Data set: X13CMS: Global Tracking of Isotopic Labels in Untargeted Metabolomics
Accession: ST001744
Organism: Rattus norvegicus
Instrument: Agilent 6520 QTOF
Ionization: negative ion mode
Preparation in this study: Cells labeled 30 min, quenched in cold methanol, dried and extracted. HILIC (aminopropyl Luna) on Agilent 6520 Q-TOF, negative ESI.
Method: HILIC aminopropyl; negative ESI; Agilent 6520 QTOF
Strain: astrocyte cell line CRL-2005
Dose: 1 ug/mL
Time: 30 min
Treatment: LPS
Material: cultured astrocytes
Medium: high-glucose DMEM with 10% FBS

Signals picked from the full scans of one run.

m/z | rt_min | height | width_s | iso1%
752.769 | 19.81 | 2.7e3 | 8 | -
167.044 | 19.81 | 2.7e3 | 65 | -
287.018 | 19.82 | 6.9e3 | 61 | -
839.726 | 19.82 | 3.4e3 | 35 | -
726.710 | 19.82 | 3.2e3 | 30 | -
559.117 | 19.82 | 2.6e3 | 47 | -
535.072 | 19.84 | 4.3e3 | 49 | -
894.719 | 19.84 | 4.3e3 | 9 | -
751.785 | 19.84 | 3.9e3 | 64 | -
570.983 | 19.84 | 3.2e3 | 52 | -
779.778 | 19.85 | 4.1e3 | 54 | -
617.073 | 19.85 | 2.5e3 | 49 | -
477.115 | 19.87 | 4.8e3 | 46 | -
842.693 | 19.87 | 4.1e3 | 8 | -
864.793 | 19.87 | 3.4e3 | 44 | -
947.826 | 19.87 | 3.3e3 | 31 | -
810.740 | 19.87 | 2.7e3 | 41 | -
597.075 | 19.89 | 4.1e3 | 32 | -
693.828 | 19.89 | 3.4e3 | 29 | -
568.980 | 19.89 | 3.3e3 | 37 | -
893.785 | 19.89 | 2.9e3 | 48 | -
726.794 | 19.89 | 2.6e3 | 9 | -
807.810 | 19.89 | 2.5e3 | 20 | -
958.606 | 19.89 | 2.5e3 | 15 | -
342.979 | 19.90 | 1.1e4 | 62 | -
395.112 | 19.90 | 6.9e3 | 44 | -
1064.738 | 19.90 | 3.7e3 | 45 | 53
804.840 | 19.90 | 3.6e3 | 30 | -
513.025 | 19.90 | 3.2e3 | 49 | -
688.914 | 19.90 | 3.1e3 | 28 | -
691.843 | 19.90 | 3.1e3 | 8 | -
749.822 | 19.90 | 2.7e3 | 6 | -
922.764 | 19.90 | 2.5e3 | 9 | -
291.128 | 19.92 | 6.0e3 | 49 | -
775.863 | 19.92 | 3.5e3 | 21 | -
863.805 | 19.92 | 3.2e3 | 41 | -
919.836 | 19.92 | 3.1e3 | 33 | -
593.029 | 19.92 | 3.0e3 | 43 | -
628.939 | 19.92 | 3.0e3 | 48 | -
599.072 | 19.92 | 3.0e3 | 29 | -
918.842 | 19.92 | 2.9e3 | 25 | -
665.849 | 19.92 | 2.8e3 | 19 | -
802.914 | 19.92 | 2.5e3 | 20 | -
486.984 | 19.93 | 1.5e4 | 39 | 16
376.893 | 19.93 | 1.4e4 | 58 | -
147.065 | 19.93 | 9.6e3 | 52 | -
453.071 | 19.93 | 6.4e3 | 47 | -
714.990 | 19.93 | 6.3e3 | 27 | -
776.836 | 19.93 | 4.6e3 | 19 | -
828.910 | 19.93 | 4.4e3 | 29 | -
662.856 | 19.95 | 1.5e4 | 41 | 28
431.024 | 19.95 | 1.4e4 | 39 | -
720.815 | 19.95 | 1.2e4 | 43 | -
772.948 | 19.95 | 9.3e3 | 27 | -
892.841 | 19.95 | 5.2e3 | 18 | -
511.026 | 19.95 | 4.7e3 | 49 | -
718.893 | 19.95 | 4.1e3 | 32 | -
835.816 | 19.95 | 4.1e3 | 37 | -
539.119 | 19.95 | 3.7e3 | 32 | -
807.820 | 19.95 | 3.1e3 | 9 | -
860.879 | 19.95 | 3.1e3 | 26 | -
1114.874 | 19.95 | 3.1e3 | 34 | 48
1010.763 | 19.95 | 3.0e3 | 41 | -
833.866 | 19.95 | 3.0e3 | 26 | -
861.872 | 19.95 | 3.0e3 | 28 | -
940.998 | 19.95 | 2.9e3 | 24 | -
455.067 | 19.95 | 2.7e3 | 42 | -
948.820 | 19.96 | 8.8e3 | 39 | -
950.813 | 19.96 | 6.2e3 | 38 | -
666.848 | 19.96 | 5.7e3 | 38 | -
770.949 | 19.96 | 5.4e3 | 29 | 53
490.979 | 19.96 | 5.3e3 | 38 | -
655.032 | 19.96 | 5.1e3 | 30 | -
776.851 | 19.96 | 4.9e3 | 12 | -
657.031 | 19.96 | 4.6e3 | 33 | -
718.815 | 19.96 | 4.5e3 | 22 | -
834.848 | 19.96 | 4.5e3 | 9 | -
806.833 | 19.96 | 4.4e3 | 35 | -
891.849 | 19.96 | 3.6e3 | 33 | -
1066.732 | 19.96 | 3.5e3 | 45 | -
865.790 | 19.96 | 2.8e3 | 47 | -
830.906 | 19.98 | 1.0e4 | 28 | 45
692.831 | 19.98 | 4.2e3 | 41 | -
101.071 | 19.98 | 4.2e3 | 58 | -
805.841 | 19.98 | 4.2e3 | 42 | -
717.904 | 19.98 | 3.5e3 | 31 | -
716.970 | 19.98 | 3.4e3 | 12 | -
944.847 | 19.98 | 2.9e3 | 31 | -
893.774 | 19.98 | 2.8e3 | 6 | -
776.935 | 19.98 | 2.8e3 | 13 | -
481.160 | 19.98 | 2.7e3 | 26 | -
801.926 | 19.98 | 2.7e3 | 21 | -
319.939 | 19.98 | 2.7e3 | 49 | -
829.911 | 19.98 | 2.6e3 | 19 | -
923.753 | 19.98 | 2.6e3 | 39 | -
890.861 | 19.99 | 9.1e3 | 33 | -
660.859 | 19.99 | 7.7e3 | 43 | -
1004.788 | 19.99 | 5.1e3 | 44 | -
712.989 | 19.99 | 4.7e3 | 32 | -
1056.913 | 19.99 | 4.3e3 | 26 | 42
